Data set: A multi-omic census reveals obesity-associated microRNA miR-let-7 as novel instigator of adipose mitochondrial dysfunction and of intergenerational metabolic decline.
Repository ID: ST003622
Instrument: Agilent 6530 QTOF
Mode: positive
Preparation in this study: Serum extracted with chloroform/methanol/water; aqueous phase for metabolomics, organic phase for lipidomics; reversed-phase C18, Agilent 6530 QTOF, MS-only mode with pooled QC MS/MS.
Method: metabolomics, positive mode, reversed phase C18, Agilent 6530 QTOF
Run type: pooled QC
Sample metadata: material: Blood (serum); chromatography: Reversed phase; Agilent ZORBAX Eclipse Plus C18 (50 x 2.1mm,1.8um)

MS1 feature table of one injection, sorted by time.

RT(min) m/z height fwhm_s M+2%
8.81 1015.696 1.0e3 5 -
8.81 628.503 8.4e2 7 -
8.81 362.335 8.3e2 30 -
8.81 512.409 7.8e2 29 -
8.81 139.122 7.0e2 15 -
8.81 227.955 6.6e2 10 -
8.81 150.113 1.0e3 19 -
8.81 92.933 1.0e3 62 -
8.81 628.489 9.3e2 5 -
8.81 832.631 9.1e2 2 -
8.81 99.969 8.8e2 19 -
8.81 895.506 8.6e2 3 -
8.81 616.456 7.9e2 35 -
8.81 385.186 7.4e2 10 -
8.81 228.128 7.0e2 13 -
8.81 183.194 5.8e2 6 -
8.82 167.035 1.3e3 9 -
8.82 216.922 1.2e3 32 -
8.82 964.747 1.0e3 6 -
8.82 503.153 1.0e3 32 -
8.82 561.380 7.6e2 7 -
8.82 440.313 7.3e2 7 -
8.82 521.241 5.8e2 4 -
8.82 759.218 5.3e2 11 -
8.82 418.304 1.7e3 16 -
8.82 815.517 8.2e2 7 -
8.82 113.063 7.8e2 5 -
8.82 955.723 7.2e2 10 -
8.82 705.478 6.6e2 4 -
8.82 505.329 6.3e2 5 -
8.83 106.087 1.1e3 2 -
8.83 438.370 1.1e3 14 -
8.83 703.479 9.1e2 15 -
8.83 877.661 8.5e2 9 -
8.83 139.120 7.2e2 25 -
8.83 353.151 6.3e2 3 -
8.83 644.465 5.4e2 3 -
8.83 213.112 1.1e3 3 -
8.83 116.105 1.1e3 9 -
8.83 854.577 8.8e2 9 -
8.83 482.397 8.5e2 15 -
8.83 428.293 7.3e2 9 -
8.83 718.827 6.7e2 3 -
8.83 987.736 5.3e2 7 -
8.84 271.155 1.7e3 16 -
8.84 284.326 1.4e3 12 -
8.84 964.776 8.7e2 34 -
8.84 833.629 8.4e2 9 -
8.84 1028.648 7.8e2 7 -
8.84 355.280 7.6e2 2 -
8.84 438.377 7.0e2 6 -
8.84 1016.709 6.1e2 23 -
8.84 186.220 5.9e2 3 -
8.84 406.294 1.6e3 4 -
8.84 239.151 1.6e3 29 -
8.84 634.447 1.5e3 9 -
8.84 760.576 1.3e3 5 -
8.84 392.290 1.2e3 7 -
8.84 922.786 1.1e3 36 -
8.84 924.008 9.7e2 30 -
8.84 943.696 9.3e2 3 -
8.84 398.239 8.3e2 3 -
8.84 1006.750 8.0e2 35 -
8.84 409.369 7.6e2 3 -
8.84 315.174 6.7e2 7 -
8.84 369.427 6.2e2 14 -
8.87 329.189 1.4e3 7 -
8.87 108.078 9.4e2 35 -
8.87 106.082 8.0e2 4 -
8.87 464.366 7.3e2 3 -
8.87 500.372 7.2e2 22 -
8.87 923.766 6.8e2 12 -
8.87 301.158 6.6e2 2 -
8.87 760.819 6.0e2 28 -
8.87 144.034 1.6e3 35 -
8.87 685.429 1.4e3 8 -
8.87 418.300 1.3e3 4 -
8.87 788.607 1.1e3 12 -
8.87 502.163 1.0e3 5 -
8.87 104.957 9.5e2 4 -
8.87 256.179 9.4e2 22 -
8.87 439.282 9.1e2 8 -
8.87 106.039 9.0e2 9 -
8.87 1042.781 8.8e2 5 -
8.87 361.217 8.4e2 11 -
8.87 304.178 7.7e2 7 -
8.87 928.725 7.7e2 25 -
8.87 62.930 7.3e2 59 -
8.87 233.081 7.2e2 14 -
8.88 370.251 1.5e3 35 -
8.88 102.080 1.2e3 5 -
8.88 723.506 1.2e3 71 -
8.88 772.606 1.1e3 7 -
8.88 309.129 1.1e3 7 -
8.88 650.846 1.1e3 5 -
8.88 503.145 1.1e3 7 -
8.88 560.366 1.0e3 11 -
8.88 238.179 9.5e2 9 -
8.88 512.413 8.7e2 28 -
8.88 251.182 8.6e2 6 -
8.88 485.327 8.0e2 4 -
8.88 374.215 7.3e2 3 -
8.88 728.581 7.0e2 11 -
8.88 990.782 6.8e2 10 -
8.88 970.739 6.7e2 5 -
8.88 773.619 6.2e2 5 -
8.88 432.269 5.5e2 5 -
8.88 746.439 5.3e2 7 -
8.90 481.243 1.4e3 31 -
8.90 304.174 8.1e2 47 -
8.90 228.134 7.4e2 34 -
8.90 614.452 6.4e2 2 -
8.91 186.981 1.2e3 37 -
8.91 371.322 1.2e3 7 -
8.91 356.351 1.1e3 22 -
8.91 132.100 1.1e3 33 -
8.91 600.457 6.7e2 9 -
8.91 684.198 6.3e2 9 -
8.91 406.308 1.6e3 6 -
8.91 271.153 1.6e3 5 -
8.91 1027.650 1.2e3 33 -
8.91 832.640 1.2e3 8 -
8.91 116.108 1.2e3 32 -
8.91 332.206 1.1e3 26 -
8.91 767.531 1.1e3 69 -
8.91 275.274 1.1e3 21 -
8.91 684.551 9.2e2 13 -
8.91 678.898 7.9e2 30 -
8.91 862.592 6.7e2 19 -
8.95 487.172 1.6e3 19 -
8.95 810.558 1.6e3 16 -
8.95 634.453 1.5e3 14 -
8.95 270.980 1.3e3 31 -
8.95 167.034 1.2e3 37 -
8.95 482.222 1.2e3 38 -
8.95 744.576 1.0e3 11 -
8.95 567.311 8.7e2 7 -
8.95 421.545 7.8e2 11 -
8.95 474.939 7.5e2 21 -
8.95 461.360 7.3e2 11 -
8.95 684.208 7.0e2 14 -
8.95 981.701 6.5e2 6 -
8.95 577.268 6.3e2 19 -
8.95 476.310 6.0e2 10 -
8.95 127.240 6.0e2 28 -
8.95 746.880 5.1e2 10 -
8.95 557.403 4.8e2 8 -
8.96 873.621 1.6e3 62 -
8.96 992.744 1.5e3 38 -
8.96 590.426 1.5e3 38 -
8.96 1011.671 1.5e3 39 -
8.96 457.160 1.4e3 49 -
8.96 685.436 1.3e3 36 -
8.96 337.163 1.3e3 40 -
8.96 664.454 1.2e3 58 -
8.96 978.757 1.1e3 60 -
8.96 328.198 9.9e2 17 -
8.96 561.371 9.8e2 46 -
8.96 118.121 9.7e2 30 -
8.96 172.100 9.6e2 14 -
8.96 289.164 8.7e2 11 -
8.96 131.960 8.6e2 9 -
8.96 542.925 7.8e2 32 -
8.96 705.500 7.6e2 7 -
8.96 353.340 7.1e2 42 -
8.96 421.482 1.5e3 9 -
8.96 589.423 1.5e3 7 -
8.96 149.122 1.4e3 21 -
8.96 545.399 1.2e3 7 -
8.96 546.397 1.2e3 18 -
8.96 279.159 1.0e3 11 -
8.96 969.729 9.1e2 38 -
8.96 435.200 8.8e2 24 -
8.96 700.551 8.6e2 12 -
8.96 556.426 7.5e2 28 -
8.96 683.424 7.4e2 8 -
8.96 526.421 7.1e2 14 -
8.96 556.863 6.8e2 12 -
8.96 719.448 6.3e2 16 -
8.96 612.608 5.6e2 7 -
9.00 329.194 1.6e3 35 -
9.00 173.078 1.4e3 11 -
9.00 171.071 1.3e3 39 -
9.00 341.267 1.1e3 16 -
9.00 656.522 8.2e2 14 -
9.00 614.460 8.2e2 25 -
9.00 517.351 8.0e2 13 -
9.00 307.185 7.0e2 20 -
9.00 463.289 6.5e2 21 -
9.00 113.062 5.4e2 13 -
9.00 734.541 5.3e2 9 -
9.02 271.154 1.5e3 21 -
9.02 102.209 1.5e3 43 -
9.02 230.250 9.3e2 29 -
9.02 303.145 8.0e2 11 -
9.06 332.329 1.3e3 38 -
9.06 102.237 7.9e2 66 -
9.06 528.381 6.4e2 13 -
9.10 90.935 1.6e3 73 -
9.10 468.411 1.5e3 18 -
9.10 298.347 1.5e3 28 -
9.10 102.082 1.1e3 14 -
9.10 362.331 9.5e2 17 -
9.10 612.504 8.4e2 11 -
9.10 955.718 7.7e2 18 -
9.10 936.750 7.2e2 28 -
9.10 86.104 5.9e2 20 -
9.10 376.234 5.9e2 22 -
9.14 433.492 1.6e3 16 -
9.14 194.149 1.0e3 26 -
9.14 943.702 9.2e2 77 -
9.14 243.132 9.2e2 18 -
9.14 439.287 8.9e2 16 -
9.14 213.115 8.9e2 18 -
9.14 301.163 7.8e2 20 -
9.14 562.369 7.3e2 19 -
9.14 489.296 7.0e2 16 -
9.14 610.177 4.8e2 18 -
9.18 434.194 1.4e3 18 -
9.18 106.040 8.2e2 12 -
9.18 922.542 7.6e2 16 -
9.18 115.081 7.4e2 20 -
9.18 279.163 7.1e2 11 -
9.18 498.359 7.0e2 13 -
9.18 183.193 6.9e2 17 -
9.18 290.264 6.4e2 21 -
9.18 556.856 5.8e2 11 -
9.18 959.690 5.1e2 12 -
9.18 647.486 5.0e2 12 -
9.22 565.324 1.5e3 18 -
9.22 560.374 1.2e3 16 -
9.22 150.111 7.9e2 20 -
9.22 289.169 7.9e2 13 -
9.22 336.312 7.6e2 10 -
9.22 438.365 7.0e2 13 -
9.22 387.238 7.0e2 17 -
9.22 1006.736 6.6e2 24 -
9.22 695.337 6.4e2 18 -
9.22 343.168 6.1e2 18 -
9.26 481.240 1.4e3 12 -
9.26 406.301 1.4e3 27 -
9.26 468.405 1.3e3 30 -
9.26 1042.792 9.5e2 28 -
9.26 370.254 9.0e2 13 -
9.26 672.489 6.4e2 13 -
9.26 831.460 4.8e2 9 -
9.30 108.078 1.1e3 28 -
9.30 385.181 1.0e3 6 -
9.30 581.296 9.3e2 29 -
9.30 139.122 9.2e2 11 -
9.30 488.866 6.5e2 9 -
9.30 854.592 6.5e2 22 -
9.30 335.222 5.4e2 10 -
9.32 718.842 1.0e3 9 -
9.32 447.899 7.9e2 6 -
9.32 990.783 7.5e2 15 -
9.32 970.732 7.0e2 18 -
9.32 923.784 6.9e2 6 -
9.33 678.478 1.7e3 35 -
9.33 900.446 1.6e3 33 -
9.33 786.827 1.1e3 35 -
9.33 72.089 7.1e2 5 -
9.33 628.480 6.8e2 7 -
9.33 928.737 6.4e2 5 -
9.33 177.116 5.9e2 3 -
9.33 107.967 1.3e3 13 -
9.33 1000.709 1.1e3 23 -
9.33 694.140 1.0e3 63 -
9.33 811.558 8.2e2 7 -
9.33 337.158 7.4e2 7 -
9.33 1006.748 7.2e2 2 -
9.33 305.162 6.9e2 17 -
9.33 186.221 6.6e2 17 -
9.33 277.166 6.5e2 9 -
9.33 461.357 6.0e2 7 -
9.33 971.697 5.9e2 4 -
9.34 509.283 1.5e3 39 -
9.34 503.153 1.3e3 30 -
9.34 310.914 8.5e2 18 -
9.34 502.162 8.3e2 3 -
9.34 464.374 7.2e2 6 -
9.34 986.718 6.8e2 16 -
9.34 1028.652 6.7e2 27 -
9.34 718.836 1.3e3 4 -
9.34 957.682 1.2e3 73 -
9.34 854.579 8.5e2 24 -
9.34 105.042 6.5e2 29 -
9.34 701.415 6.4e2 3 -
9.35 200.235 1.2e3 13 -
9.35 370.248 1.0e3 9 -
9.35 216.926 1.0e3 5 -
9.35 151.097 7.9e2 16 -
9.35 123.081 7.5e2 8 -
9.35 944.710 7.2e2 10 -
9.35 361.214 6.6e2 28 -
9.35 666.824 5.7e2 3 -
9.35 431.918 5.6e2 24 -
9.35 802.782 4.5e2 2 -
9.36 378.901 1.4e3 18 -
9.36 514.875 1.4e3 38 -
9.36 418.300 1.3e3 9 -
9.36 383.201 1.2e3 10 -
9.36 460.280 9.8e2 31 -
9.36 598.840 6.1e2 6 -
9.36 389.233 5.9e2 5 -
9.36 354.333 5.8e2 8 -
9.36 695.145 5.6e2 6 -
9.36 131.961 5.5e2 16 -
9.36 901.430 1.3e3 17 -
9.36 985.715 1.2e3 71 -
9.36 1027.656 1.0e3 6 -
9.36 424.353 8.2e2 2 -
9.36 379.917 7.3e2 7 -
9.36 635.439 7.2e2 3 -
9.36 686.435 6.8e2 2 -
9.36 584.459 5.7e2 7 -
9.36 870.780 5.3e2 5 -
9.36 452.517 4.3e2 4 -
9.37 271.156 1.4e3 17 -
9.37 179.125 8.3e2 17 -
9.37 943.710 7.9e2 3 -
9.37 971.714 7.4e2 22 -
9.37 462.857 7.1e2 33 -
9.37 452.200 6.2e2 21 -
9.37 343.184 6.1e2 3 -
9.37 991.787 5.3e2 3 -
9.37 620.378 5.2e2 7 -
9.37 456.310 1.7e3 15 -
9.37 243.130 1.1e3 16 -
9.37 984.716 1.1e3 6 -
9.37 854.814 1.0e3 5 -
9.37 561.367 9.5e2 10 -
9.37 356.351 8.6e2 6 -
9.37 387.224 8.6e2 4 -
9.37 469.317 8.5e2 10 -
9.37 485.346 8.5e2 13 -
9.37 1001.709 7.6e2 7 -
9.37 438.374 7.1e2 3 -
9.37 719.844 6.5e2 8 -
9.37 505.324 6.3e2 4 -
9.38 487.171 1.0e3 17 -
9.38 481.246 9.8e2 7 -
9.38 581.311 8.4e2 22 -
9.38 902.428 7.6e2 30 -
9.38 369.428 6.2e2 8 -
9.38 335.214 5.3e2 5 -
9.40 917.408 1.3e3 22 -
9.40 993.752 1.1e3 35 -
9.40 243.940 1.1e3 11 -
9.40 149.123 1.0e3 5 -
9.40 108.075 9.0e2 15 -
9.40 288.179 7.8e2 27 -
9.40 942.698 7.2e2 6 -
9.42 116.106 1.6e3 29 -
9.42 274.276 1.4e3 11 -
9.42 107.968 1.4e3 8 -
9.42 1000.694 1.2e3 6 -
9.42 464.363 9.5e2 8 -
9.42 277.106 9.1e2 14 -
9.42 550.631 8.4e2 9 -
9.42 380.337 8.2e2 35 -
9.42 472.294 7.2e2 20 -
9.45 106.953 1.3e3 55 -
9.45 427.289 1.2e3 13 -
9.45 916.420 1.2e3 27 -
9.45 503.147 1.2e3 9 -
9.45 104.959 1.1e3 31 -
9.45 233.080 8.9e2 11 -
9.45 875.598 7.6e2 16 -
9.45 556.433 7.4e2 13 -
9.45 717.122 6.5e2 8 -
9.47 140.068 1.5e3 22 -
9.47 365.109 1.3e3 11 -
9.47 479.184 5.2e2 13 -
9.51 87.937 1.6e3 16 -
9.51 106.046 1.6e3 13 -
9.51 215.124 1.6e3 13 -
9.51 58.943 1.0e3 9 -
9.51 560.248 9.1e2 9 -
9.51 874.635 7.4e2 17 -
9.51 112.518 6.6e2 14 -
9.51 132.103 6.3e2 15 -
9.51 115.081 6.2e2 14 -
9.55 397.236 1.6e3 13 -
9.55 862.605 8.7e2 16 -
9.59 173.079 1.6e3 31 -
9.59 93.505 1.3e3 14 -
9.59 205.145 6.4e2 12 -
9.63 326.932 1.2e3 25 -
9.63 80.942 9.6e2 12 -
9.63 49.989 6.6e2 12 -
9.67 297.884 1.4e3 21 -
9.67 376.823 1.3e3 14 -
9.67 312.943 1.3e3 14 -
9.70 244.868 1.6e3 14 -
9.70 314.854 1.2e3 17 -
9.70 261.893 1.0e3 18 -
9.70 247.869 9.4e2 12 -
9.70 306.889 7.3e2 12 -
9.70 405.820 7.2e2 16 -
